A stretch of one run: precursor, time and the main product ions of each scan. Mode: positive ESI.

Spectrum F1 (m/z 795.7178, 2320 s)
DOMINANT [above 25% of base peak]: 184.064
INTERMEDIATE [5-25%]: 184.991 522.493 523.501
MINOR [below 5%]: 125.007 265.126 495.429 496.554 524.435 549.606 550.412 577.526 578.868 736.747

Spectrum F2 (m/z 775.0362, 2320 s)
DOMINANT [above 25% of base peak]: 314.310 315.330 509.940
INTERMEDIATE [5-25%]: 184.086 383.747 425.753 440.801 467.877 482.807 513.816 541.846 577.828 605.122 715.110

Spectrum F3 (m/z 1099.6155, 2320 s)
DOMINANT [above 25% of base peak]: 314.332 440.979 491.054 508.982
INTERMEDIATE [5-25%]: 472.896 786.296
MINOR [below 5%]: 395.070 420.961 426.816 453.021

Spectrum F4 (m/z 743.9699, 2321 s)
DOMINANT [above 25% of base peak]: 184.092 286.289 489.422 513.809 540.866 622.912
INTERMEDIATE [5-25%]: 414.760 429.945 456.859 467.656 471.860 495.555 498.846 528.012

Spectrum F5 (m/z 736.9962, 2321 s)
DOMINANT [above 25% of base peak]: 426.665 468.834 510.809 525.739 553.097 584.728 620.000 658.936
INTERMEDIATE [5-25%]: 384.671 441.657 499.007 537.794 551.947 603.667

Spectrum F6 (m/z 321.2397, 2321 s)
DOMINANT [above 25% of base peak]: 83.004 95.093 99.013 321.242
INTERMEDIATE [5-25%]: 56.958 69.032 81.085 97.098 109.094 111.085 121.127 123.064 149.026 303.244

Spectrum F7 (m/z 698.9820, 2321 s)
DOMINANT [above 25% of base peak]: 149.007 167.052 221.105 221.983 225.068 226.052 239.115 239.992 295.119 296.134 299.042 299.895 370.010 635.094

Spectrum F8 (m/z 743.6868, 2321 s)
DOMINANT [above 25% of base peak]: 184.018 454.845 511.855 525.918 538.828 620.865
INTERMEDIATE [5-25%]: 184.972 254.973 271.012 412.657 413.011 427.790 496.579 496.912

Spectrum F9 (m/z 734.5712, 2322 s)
DOMINANT [above 25% of base peak]: 184.046
INTERMEDIATE [5-25%]: 185.081
MINOR [below 5%]: 86.017 423.082 657.927

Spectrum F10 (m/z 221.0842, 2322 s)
DOMINANT [above 25% of base peak]: 73.048 91.020 148.972
INTERMEDIATE [5-25%]: 57.006 74.936 93.054 120.972 135.069 177.013 181.120 208.962
MINOR [below 5%]: 95.134 139.094 163.048

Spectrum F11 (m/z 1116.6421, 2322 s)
DOMINANT [above 25% of base peak]: 314.331 491.014 509.008 786.368
INTERMEDIATE [5-25%]: 104.141 104.912 375.110 400.916 441.099 667.255 732.743 791.809 807.925 1019.404

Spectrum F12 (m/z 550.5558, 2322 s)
DOMINANT [above 25% of base peak]: 221.159 225.002 239.079 295.040 298.952 550.562
INTERMEDIATE [5-25%]: 81.027 95.008 149.014 167.033 227.027 354.903 369.142 382.880

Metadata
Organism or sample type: Homo sapiens
Acquired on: Orbitrap Eclipse
Study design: Lipidomics of NIST SRM 1950 reference plasma was used to test a capillary LC/nanoelectrospray method on an Orbitrap Tribrid instrument. MS/MS acquisition in the Orbitrap analyzer was compared with acquisition in the quadrupole linear ion trap (QLT), each in triplicate.
Sample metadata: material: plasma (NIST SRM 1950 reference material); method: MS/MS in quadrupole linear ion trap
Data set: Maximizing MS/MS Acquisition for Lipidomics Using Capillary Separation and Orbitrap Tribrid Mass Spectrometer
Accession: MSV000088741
